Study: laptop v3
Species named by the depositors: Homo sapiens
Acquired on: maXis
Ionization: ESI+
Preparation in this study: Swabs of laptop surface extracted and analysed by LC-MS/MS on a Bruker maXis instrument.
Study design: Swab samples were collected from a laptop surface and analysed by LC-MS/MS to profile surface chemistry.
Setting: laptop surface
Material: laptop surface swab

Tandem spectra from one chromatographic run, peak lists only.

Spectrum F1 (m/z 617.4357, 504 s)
191.1096  52
215.1772  55
223.0979  56
250.1155  50
261.1576  52
307.1876  57
309.3206  49
318.1749  55
333.1659  191
334.1631  51
334.1884  77
343.2153  54
345.2101  66
391.1855  57
502.3085  97
614.4320  77
615.4385  184
617.4365  1000

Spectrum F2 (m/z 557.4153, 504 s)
149.0148  122
197.9819  159
207.1020  137
210.0829  131
261.1402  159
288.1703  125
294.1451  128
299.1761  238
301.1750  1000
303.3660  149
305.1765  162
310.8546  168
354.0626  125
355.1447  125
429.1850  159
485.2871  146
555.4136  232
557.4165  549

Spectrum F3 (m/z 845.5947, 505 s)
158.9619  99
177.1650  91
228.2175  91
419.1682  95
429.2550  134
545.4055  110
561.4226  97
569.4263  99
587.3743  113
716.9908  91
725.9850  99
834.2519  94
842.5931  142
843.0812  104
843.5911  403
843.6785  117
844.0840  477
845.5868  1000

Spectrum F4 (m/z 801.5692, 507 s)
158.9599  115
195.1169  78
233.0741  78
259.1047  78
335.1379  73
362.9362  129
405.2329  81
419.2457  115
487.2679  111
517.2878  195
543.3264  84
545.3253  81
545.3588  98
573.4971  76
603.3809  102
744.5891  88
799.5345  84
801.5726  1000

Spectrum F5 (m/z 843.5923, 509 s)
129.9863  80
158.9624  72
226.9496  151
227.9541  70
265.9574  170
267.1544  69
412.3650  77
459.3526  79
469.9166  139
486.2953  90
561.2924  100
569.3647  76
839.5251  79
840.5317  70
840.6140  110
841.5814  290
841.8114  75
843.5890  1000

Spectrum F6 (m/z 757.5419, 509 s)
226.9549  107
287.2126  75
306.1396  94
346.2068  92
401.2238  142
447.2577  85
485.2785  75
499.2589  75
501.2799  208
502.2796  84
503.3060  175
503.3370  88
505.3188  87
689.4724  73
753.5076  82
755.5193  85
755.6048  128
757.5416  1000

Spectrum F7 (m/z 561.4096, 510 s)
128.9569  131
210.2386  120
212.0213  117
231.1708  129
244.8978  115
248.7433  117
249.1135  131
264.1985  126
265.0687  126
267.1511  140
277.1388  115
346.7751  137
352.9001  117
474.3896  123
559.3873  170
559.4701  279
559.5151  335
561.4127  1000

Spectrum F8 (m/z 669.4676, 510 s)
149.1410  49
151.9639  51
221.9737  47
226.9520  143
251.0946  70
265.9634  112
294.9471  52
355.2760  54
357.2276  47
365.1308  59
391.2451  52
401.9402  49
417.2392  49
666.4790  102
667.1016  54
667.4626  66
667.7483  50
669.4634  1000

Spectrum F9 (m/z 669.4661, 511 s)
129.9885  29
141.0938  30
158.9668  36
197.9757  37
226.1651  27
226.9481  46
265.9633  44
327.2917  28
345.2322  30
347.2350  38
362.9139  33
387.2421  31
397.9500  33
417.2160  51
666.4764  110
667.1299  33
667.4817  94
669.4650  1000

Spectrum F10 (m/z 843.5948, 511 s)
226.9527  118
229.0119  55
265.1406  54
265.9596  67
294.9343  93
320.8665  57
378.2209  54
383.2103  54
403.9422  61
541.3838  59
587.3604  58
800.1169  60
839.6585  84
840.5790  73
841.5802  198
841.7737  57
842.0856  62
843.5898  1000

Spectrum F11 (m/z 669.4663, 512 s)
226.9549  24
265.9610  15
283.2607  13
326.1736  11
326.2023  11
327.1079  11
361.2374  13
401.2460  11
417.2196  13
469.9271  13
484.0230  11
601.4409  11
666.4768  26
666.7810  15
667.4708  22
667.4843  17
667.4999  25
669.4658  1000

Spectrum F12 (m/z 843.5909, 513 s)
69.9586  59
149.1340  58
184.1674  57
194.1512  63
226.9523  151
265.9615  125
266.9695  57
315.1714  62
365.0576  59
401.9449  93
418.3080  57
469.9343  55
535.4310  74
565.3588  59
690.5496  65
819.5415  60
841.5871  256
843.5908  1000

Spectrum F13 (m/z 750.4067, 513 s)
226.9523  96
299.0357  136
331.1393  91
333.0647  77
487.1899  81
631.4139  77
632.4273  76
685.4230  106
693.3544  150
693.4185  78
694.3602  117
695.3490  150
695.4806  76
709.3785  1000
710.3794  621
711.3767  703
712.3842  375
748.5264  130

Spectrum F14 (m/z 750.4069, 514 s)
219.0855  69
226.9573  62
317.0369  59
387.2491  78
441.2831  61
471.1556  113
655.3216  87
685.4316  78
686.4506  66
693.3432  186
694.3473  142
695.3431  189
709.3790  1000
710.3809  575
711.3818  443
712.3849  230
746.4236  69
747.5430  125

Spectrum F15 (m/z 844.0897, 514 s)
196.9094  56
197.9823  49
226.9546  82
249.1421  51
265.9602  75
327.9967  62
336.1859  51
519.3942  50
559.3766  54
634.8790  67
730.7731  54
746.5315  55
781.5847  68
790.5547  50
840.6429  59
841.5785  113
842.3174  53
844.0916  1000

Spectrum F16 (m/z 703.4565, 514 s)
158.9634  107
226.9542  335
265.9602  144
362.9236  190
365.1383  129
417.2230  120
430.9120  280
495.2600  274
498.8943  162
551.3332  330
607.3938  515
663.4526  795
669.4638  1000
669.9683  607
670.4661  490
670.9716  181
701.4009  153
701.4935  562

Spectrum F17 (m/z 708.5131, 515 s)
226.9505  84
265.9627  97
327.0813  157
383.1414  362
384.1388  142
439.2043  679
440.2031  137
495.2664  1000
496.2731  369
551.3292  588
552.3353  158
607.3913  527
607.4949  68
608.3963  299
609.4074  75
663.4582  255
664.4595  189
705.8206  73

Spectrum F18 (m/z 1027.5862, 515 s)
226.9508  104
265.9615  57
365.1370  1000
365.1886  70
366.1389  174
366.1903  63
685.4367  83
686.4373  71

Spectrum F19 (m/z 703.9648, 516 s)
226.9524  545
361.2332  121
362.9304  207
365.1386  182
417.2207  137
430.9122  173
495.2614  366
551.3294  706
552.3274  150
607.3923  627
608.3895  196
663.4539  788
664.4691  170
669.4662  1000
669.9639  586
670.4745  402
670.9774  196
701.4979  370

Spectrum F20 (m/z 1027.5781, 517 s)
123.0427  41
158.9618  50
226.9516  51
243.0906  43
265.9650  107
362.2526  53
365.1357  1000
365.1922  60
366.1359  174
430.9150  48
685.4370  189
685.4448  81
686.4415  67

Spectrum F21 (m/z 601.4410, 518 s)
121.0999  60
129.9815  52
158.9569  87
167.1267  48
181.1274  62
226.9544  112
265.9649  85
302.1855  79
315.1418  59
317.1711  1000
318.1757  207
319.1853  90
347.2369  58
349.2072  59
365.1207  51
567.3771  50
599.4536  91
601.4473  289

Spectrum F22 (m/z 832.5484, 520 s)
117.0923  74
137.1321  75
149.1043  78
158.9611  82
226.9505  189
362.9697  82
504.2999  108
516.4825  78
631.4271  128
753.0297  75
764.5630  1000
765.5628  401
766.5659  192
829.5377  75
829.5945  125
829.6921  96
830.0661  111
830.5909  126

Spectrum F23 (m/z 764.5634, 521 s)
184.0758  52
226.9492  76
233.0739  114
282.9662  60
307.1814  75
345.2054  49
377.2044  51
482.2924  72
485.2388  52
485.2838  89
630.4354  66
640.9293  48
695.4863  53
711.8533  48
744.8597  52
760.5565  82
761.5492  71
764.5650  1000

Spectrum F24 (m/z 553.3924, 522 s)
129.9892  132
134.9991  105
227.0605  93
263.2066  232
285.0478  107
293.1652  130
298.3604  98
300.3481  100
313.1795  1000
314.1834  216
315.1791  173
316.8336  109
317.1886  146
337.0953  93
381.3488  100
542.6995  100
550.6371  173
553.3948  636

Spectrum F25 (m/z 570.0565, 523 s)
107.9844  101
137.0166  92
226.9524  206
255.0966  94
257.9221  85
265.9655  85
285.1485  94
285.1787  92
287.1562  83
301.2447  83
309.1263  87
362.9300  110
521.3235  85
539.2494  88
549.3531  98
567.3679  83
568.3549  107
570.0577  1000

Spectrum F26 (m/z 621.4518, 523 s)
121.0990  24
151.1114  31
155.0764  26
159.1238  26
165.0887  37
167.1033  32
195.1036  31
211.0920  94
226.9540  29
277.1739  45
295.1915  30
363.2156  38
370.7497  32
433.3520  56
435.3642  32
618.4940  32
619.4611  114
621.4515  1000

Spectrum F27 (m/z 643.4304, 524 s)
151.9697  70
179.1035  80
233.0772  1000
234.0825  134
242.1315  77
269.9616  75
331.1485  89
331.2510  72
360.2180  79
361.2034  97
361.2374  157
387.2566  75
389.2299  72
411.3612  164
571.4388  70
640.4572  81
641.4814  86
643.4335  788

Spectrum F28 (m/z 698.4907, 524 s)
155.0715  50
158.9626  110
226.9527  338
294.9365  51
299.2709  55
350.2216  52
359.2320  64
389.2531  53
401.2293  57
417.2289  97
430.9065  71
434.2240  53
672.1329  58
691.1121  53
695.4722  91
696.5422  91
696.5606  84
698.4913  1000

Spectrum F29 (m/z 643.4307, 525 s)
151.0835  83
233.0786  1000
233.1110  154
299.2122  84
333.1649  95
334.1667  104
343.2273  86
365.1367  121
385.2392  325
386.2468  129
411.3638  147
438.2895  89
443.3703  89
632.4438  86
640.9633  104
641.4606  215
641.4844  91
643.4348  985

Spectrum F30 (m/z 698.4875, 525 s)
151.1250  24
181.2064  24
190.0374  24
226.9516  71
311.2979  24
317.1642  35
347.1826  30
402.7213  29
413.2277  29
430.9216  54
545.4155  24
643.4315  54
673.4423  25
677.8096  37
683.5941  26
696.4621  33
696.5781  40
698.4881  1000

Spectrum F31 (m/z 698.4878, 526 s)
158.9654  24
226.9504  125
247.0967  19
302.2107  16
362.9286  38
402.2432  26
417.2354  27
419.2386  21
430.9125  46
498.9027  17
669.4514  16
671.4026  16
680.7235  17
681.6844  17
688.8624  17
696.6746  28
696.8337  65
698.4850  1000

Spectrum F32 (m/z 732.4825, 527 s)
121.0349  174
226.9473  448
265.9625  197
361.2468  184
362.9307  235
365.1312  202
445.2577  161
661.4617  174
688.4606  182
697.4868  166
698.4843  854
698.9933  1000
699.0395  171
699.4852  499
700.0000  205
706.5071  202
729.5243  512
730.5211  297

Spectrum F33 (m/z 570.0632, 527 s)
129.9858  316
133.0716  180
137.0417  180
158.9663  500
198.9710  175
210.9574  175
226.9514  1000
228.9617  184
265.9640  386
291.2132  237
294.9347  237
365.1371  224
486.4054  250
502.4055  189
503.3776  276
530.3955  219
567.3859  193
568.3931  180

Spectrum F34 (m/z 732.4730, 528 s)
158.9603  187
226.9532  275
265.9602  167
419.2359  99
445.2618  95
446.9298  86
498.9021  86
697.9877  82
698.4866  1000
698.9880  991
699.4807  503
699.9822  157
701.5284  98
706.1481  91
706.8313  81
709.9697  83
729.5159  223
730.5101  137

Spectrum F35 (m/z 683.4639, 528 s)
186.0257  134
267.1252  188
272.1960  141
298.8324  125
337.0963  254
367.1496  156
401.2277  556
402.2347  134
544.3660  129
583.4380  150
615.4543  181
663.1838  131
680.4747  163
680.5205  152
681.4856  458
681.5458  138
681.7809  247
683.4706  1000

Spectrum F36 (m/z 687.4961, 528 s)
214.1590  320
226.9472  159
261.1444  218
265.9664  193
361.2414  188
401.2312  214
402.2337  170
403.2400  274
429.2578  154
469.9308  145
669.4354  140
683.9641  313
684.4906  297
684.5623  182
685.3619  143
685.4311  979
685.4944  1000
687.4998  952

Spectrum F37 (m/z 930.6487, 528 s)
158.9651  274
221.1510  148
226.9515  291
265.9636  208
309.1705  154
362.9305  194
430.9075  177
435.3408  145
598.4755  157
844.0560  197
844.5840  231
867.8020  145
868.6459  205
926.1377  162
926.6567  199
927.6587  618
928.6961  254
930.6552  1000

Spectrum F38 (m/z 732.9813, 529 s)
158.9701  80
226.9473  388
265.9633  87
362.9351  82
365.1367  106
430.9091  87
436.8064  83
697.4788  76
698.3584  75
698.4849  1000
698.5796  73
698.7553  77
698.9847  594
699.4819  260
699.9938  185
700.4897  94
729.5118  157
730.5170  106

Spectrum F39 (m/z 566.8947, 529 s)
85.0532  102
129.9943  107
158.9639  616
192.0619  98
223.2078  107
226.9525  1000
226.9930  136
227.9441  104
282.2835  117
283.1269  96
294.9366  181
318.8705  104
325.2041  111
362.9250  196
415.2894  96
430.9270  126
435.8802  109
549.4577  130

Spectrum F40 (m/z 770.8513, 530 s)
226.9512  1000
228.9540  122
265.9642  204
268.8959  189
307.1423  113
362.9271  296
394.2369  113
430.9121  430
498.8942  287
515.3301  128
659.6959  115
682.4418  115
698.9795  156
744.2068  122
744.8445  124
767.5323  150
767.6000  154
768.5891  156

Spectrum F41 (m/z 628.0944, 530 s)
185.1317  62
205.8990  66
233.1188  72
251.9807  71
255.9321  72
286.0443  63
345.2075  204
347.2205  84
487.8355  81
560.3855  63
563.4681  68
610.5114  66
625.4304  85
625.4672  66
625.4996  111
626.4692  68
626.5094  94
628.0939  1000

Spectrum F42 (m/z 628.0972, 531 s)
165.0947  116
179.1155  164
226.9487  125
233.0802  116
251.2330  109
259.1996  113
265.9562  113
291.9766  113
315.1495  153
317.1638  231
347.1708  111
347.2168  153
371.2116  111
371.2464  125
625.4816  229
625.6261  162
626.4683  248
628.0972  1000

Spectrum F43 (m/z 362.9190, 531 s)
90.9769  292
129.9817  201
145.0294  231
151.9245  261
158.9615  1000
160.1075  231
193.0828  196
193.1242  196
226.9518  216
243.0974  322
254.1251  181
289.1566  181
295.1313  176
315.2129  231
317.2142  186
322.0882  211
361.2032  362
361.2344  699

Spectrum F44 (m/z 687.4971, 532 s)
175.1488  257
226.9487  518
231.2072  300
283.0510  305
294.9370  265
371.2497  313
375.2078  291
401.2245  452
403.2395  435
405.2108  331
431.2804  257
445.3130  348
456.2300  257
550.5958  265
684.4688  361
684.5070  335
685.4323  883
685.4926  1000

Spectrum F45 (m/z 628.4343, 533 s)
93.0716  69
145.1052  76
207.8955  75
226.9577  82
261.0086  69
279.1933  121
317.1429  69
317.1747  124
317.2111  73
345.2009  124
347.2210  72
444.9354  70
547.3579  79
558.3683  70
565.4078  69
625.4826  107
625.9525  73
628.4345  1000

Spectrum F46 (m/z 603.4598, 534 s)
129.9820  111
160.1254  120
183.1138  113
192.9837  113
209.0872  123
221.9711  188
262.8658  125
265.9947  113
305.1214  120
307.2229  120
313.2046  140
317.1671  212
319.1895  1000
320.1960  188
321.1970  113
343.2186  133
533.4178  116
601.4569  113

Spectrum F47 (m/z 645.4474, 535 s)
129.9870  63
131.0841  73
145.1019  77
181.1205  60
233.0760  372
234.0759  138
235.0840  137
343.7721  68
345.1979  91
385.2247  81
386.2408  74
389.2385  61
389.2716  60
390.2413  77
643.4385  123
643.4919  97
643.5466  82
645.4518  1000

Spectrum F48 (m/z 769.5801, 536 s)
95.0912  170
131.0886  176
158.9665  621
226.9532  1000
294.9467  224
362.9277  394
413.2593  164
430.9103  361
445.2683  282
447.3014  176
487.2969  345
512.3170  182
513.3140  236
515.3293  512
736.9316  182
767.0200  212
767.6050  224
769.5739  700

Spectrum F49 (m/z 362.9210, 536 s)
143.0777  377
158.9612  869
209.1537  351
226.9536  1000
227.0182  351
249.1393  377
253.0905  404
271.1971  509
273.2146  368
307.1083  491
317.1628  386
329.1469  360
352.0611  377
360.2830  360
361.1690  474
361.2013  921
361.2419  412
361.2725  404

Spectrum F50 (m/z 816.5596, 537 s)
121.0636  107
187.0146  112
206.1308  110
226.9509  160
267.1518  88
297.1958  92
362.9382  90
430.9090  204
462.4103  118
566.8997  131
571.1232  109
645.4474  156
748.5699  1000
749.5699  182
749.5870  110
750.5768  118
813.5973  168
814.6553  140

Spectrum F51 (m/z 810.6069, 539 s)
76.9157  112
129.9870  175
145.1038  125
158.9656  420
182.8070  116
197.9792  243
226.9502  262
265.9643  168
304.9742  121
362.9315  116
375.1978  114
401.9279  152
463.9969  129
527.2673  114
528.3547  123
630.3921  121
748.5708  127
810.6082  1000

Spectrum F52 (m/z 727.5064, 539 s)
158.9622  108
226.9492  119
262.2522  89
265.9571  166
280.2642  102
365.1296  72
662.4622  75
685.4322  157
686.4293  125
698.4666  73
698.5507  78
705.4614  87
706.4806  118
708.5741  156
724.5552  82
725.1638  80
725.5021  161
727.5052  1000

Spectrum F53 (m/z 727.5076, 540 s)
129.9863  53
226.9507  51
265.9622  58
417.2256  58
593.4468  38
661.4620  42
685.4260  92
686.4434  46
705.8263  39
706.1607  46
706.4766  52
723.6061  49
724.5888  55
724.8311  49
725.1644  114
725.5028  114
725.5990  49
727.5073  1000

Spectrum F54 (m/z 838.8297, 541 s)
140.8999  180
158.9651  323
226.9521  1000
265.9620  478
294.9386  421
362.9218  840
429.2348  146
430.9106  952
493.3853  149
498.8971  418
517.3113  146
566.8820  337
569.0093  149
702.8647  183
704.5814  157
798.8446  152
835.5789  278
836.5835  169

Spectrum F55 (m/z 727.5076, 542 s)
158.9629  27
226.9469  35
262.2577  22
445.2482  26
445.2901  25
469.2860  27
489.3871  21
588.3373  20
660.4857  26
685.4394  77
705.5021  27
723.5044  21
724.8405  48
725.1683  80
725.5013  88
725.5884  21
725.8411  29
727.5066  1000

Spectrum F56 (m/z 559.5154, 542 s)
178.0581  133
184.0538  93
189.0402  136
217.0832  88
219.9195  122
226.9486  93
233.0733  120
233.1172  319
234.1255  122
263.1717  125
352.4113  109
479.4963  109
490.4037  82
503.7474  109
515.3318  82
540.3556  98
557.4427  104
559.5203  1000

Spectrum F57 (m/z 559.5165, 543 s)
128.9521  120
214.0204  135
233.1202  187
234.1091  158
247.9124  120
248.1097  96
264.1559  109
273.1410  120
291.2021  114
305.0370  104
387.2868  107
431.2794  132
514.9833  107
529.4509  107
530.2702  120
557.3900  109
557.8831  117
559.5168  1000

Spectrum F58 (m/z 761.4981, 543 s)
216.9174  162
226.9507  149
265.9597  129
362.9338  123
365.1300  200
725.5069  131
727.3184  123
727.5067  914
728.0068  1000
728.5072  366
729.0212  442
757.5696  159
758.2224  144
758.5558  222
759.1973  123
759.4814  155
759.5405  203
759.5890  192

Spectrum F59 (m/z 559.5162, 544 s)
161.1232  135
233.1143  157
246.1441  145
263.1557  135
291.2158  175
315.1744  123
319.1867  114
336.9478  130
337.0975  148
340.9895  123
349.1412  120
362.1452  111
380.9706  117
409.9057  111
490.4127  120
557.2458  142
557.4102  145
559.5137  1000

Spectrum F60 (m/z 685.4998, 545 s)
107.0890  69
137.0626  71
226.9568  105
243.9466  132
266.9822  75
305.1767  70
368.2554  70
375.2189  74
401.2276  1000
402.2390  454
403.2401  186
431.2618  155
511.4215  73
667.1121  87
683.4882  78
683.5421  112
683.8038  82
685.5081  296

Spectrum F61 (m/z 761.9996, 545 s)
225.1221  93
226.9481  102
336.9170  82
362.9205  112
365.1395  131
420.8842  96
705.4744  85
725.5569  112
727.5068  1000
728.0057  831
728.1032  98
728.5145  384
728.6291  82
729.0189  307
758.5377  89
758.6230  88
759.5294  175
759.5814  133

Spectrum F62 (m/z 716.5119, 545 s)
173.1491  277
185.1345  248
226.9474  349
265.9608  186
272.2059  163
401.2365  270
403.2382  179
440.9639  179
447.9041  228
461.2926  179
660.4573  166
688.7733  166
712.9823  306
713.5408  899
713.6346  251
713.7205  176
714.5543  534
716.5176  1000

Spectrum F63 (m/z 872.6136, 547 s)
226.9484  589
265.9621  277
306.3171  92
316.0222  96
338.2302  107
362.9293  203
401.9358  136
430.9144  210
469.9242  225
498.9267  101
559.5178  98
566.8711  138
647.9159  96
810.6188  100
868.6282  134
869.6310  92
870.6255  156
872.6119  1000

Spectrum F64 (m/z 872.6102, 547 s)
112.1184  71
129.9879  82
158.9661  147
226.9509  374
265.9637  330
266.9665  76
362.9236  174
401.9414  120
430.9109  222
469.9273  149
470.9193  82
537.9113  108
559.5175  87
566.8836  74
868.6119  108
869.6448  162
870.6545  232
872.6141  1000

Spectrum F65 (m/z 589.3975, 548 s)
179.1028  344
186.0287  336
193.1414  376
200.8240  384
226.9610  528
275.1639  1000
279.1592  400
301.8932  320
305.9802  320
316.9780  328
357.1532  336
365.1338  336
388.8564  352
397.3590  368
543.4396  392
568.7114  496
573.4395  320
587.5609  896

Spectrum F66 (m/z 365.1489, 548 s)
90.9736  513
158.8599  551
158.9075  564
158.9644  526
160.9668  641
163.0018  500
191.0661  654
191.0909  513
226.9498  1000
226.9807  577
243.0906  551
243.1185  526
248.9603  551
292.1984  629
296.0587  577
307.1465  538
353.7904  590
363.1771  616

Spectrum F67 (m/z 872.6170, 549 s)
158.9674  194
158.9905  100
207.1200  88
222.1138  97
226.9535  489
227.9502  103
265.9604  242
362.9218  386
401.9325  100
430.9149  362
559.5128  100
566.9010  139
599.4568  99
605.9146  102
702.8555  93
869.6500  154
870.6151  190
872.6129  1000

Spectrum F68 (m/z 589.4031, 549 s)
158.9653  125
226.9516  261
238.0241  155
243.1748  160
274.1788  133
275.1586  125
285.0073  171
286.1801  130
301.1699  139
303.1994  231
305.1778  130
458.3152  163
487.3238  182
587.2985  130
587.4362  182
587.5045  201
587.5398  139
589.4049  1000

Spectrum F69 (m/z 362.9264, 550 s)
77.0783  158
125.0539  188
149.0372  242
158.9619  1000
226.9539  742
243.0978  363
254.1130  192
268.0011  225
272.9784  192
279.1364  158
297.0351  213
301.2100  204
305.1743  192
322.0290  208
348.1735  171
360.2872  162
361.1596  192
361.2125  208

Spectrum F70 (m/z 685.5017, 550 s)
89.0852  49
119.0874  51
158.9705  48
253.8886  55
343.3926  51
375.2510  48
377.2393  73
399.2090  62
401.2299  1000
402.2354  353
403.2465  68
419.2921  45
564.8354  49
619.4093  46
667.1401  68
667.4398  44
683.4661  58
685.5029  154

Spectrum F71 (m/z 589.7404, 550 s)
158.9680  103
166.0652  110
183.1358  103
222.1079  110
265.9886  117
269.2362  101
289.1850  112
366.1268  119
409.2593  122
421.1100  135
491.7761  110
524.9342  119
568.3758  172
570.5917  126
577.9728  108
587.4022  167
587.4621  122
589.7396  1000

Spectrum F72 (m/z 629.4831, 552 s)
129.9844  120
158.9705  120
177.0941  115
226.9557  139
254.8270  115
257.2578  120
317.1734  1000
318.1837  148
347.2222  239
375.2521  157
430.9041  163
584.6119  135
589.4180  117
590.4679  115
599.4502  122
627.4516  304
627.6276  124
629.4766  985

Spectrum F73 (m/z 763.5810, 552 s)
226.9516  1000
265.9657  472
315.1540  206
367.2153  227
624.2479  195
727.5134  890
728.0061  433
728.5194  454
728.5718  195
729.0117  238
744.1818  192
760.5319  567
760.6724  195
760.8805  199
761.0433  192
761.5191  202
761.6490  216
763.5859  922

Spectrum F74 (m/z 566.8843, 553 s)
90.9792  96
95.9792  96
98.0769  78
114.1381  87
129.9888  113
153.8845  91
158.9644  408
159.9846  76
226.9521  1000
262.1764  82
294.9432  147
294.9750  121
327.3346  96
362.9325  121
378.3327  85
394.9328  100
430.9309  135
564.3900  171
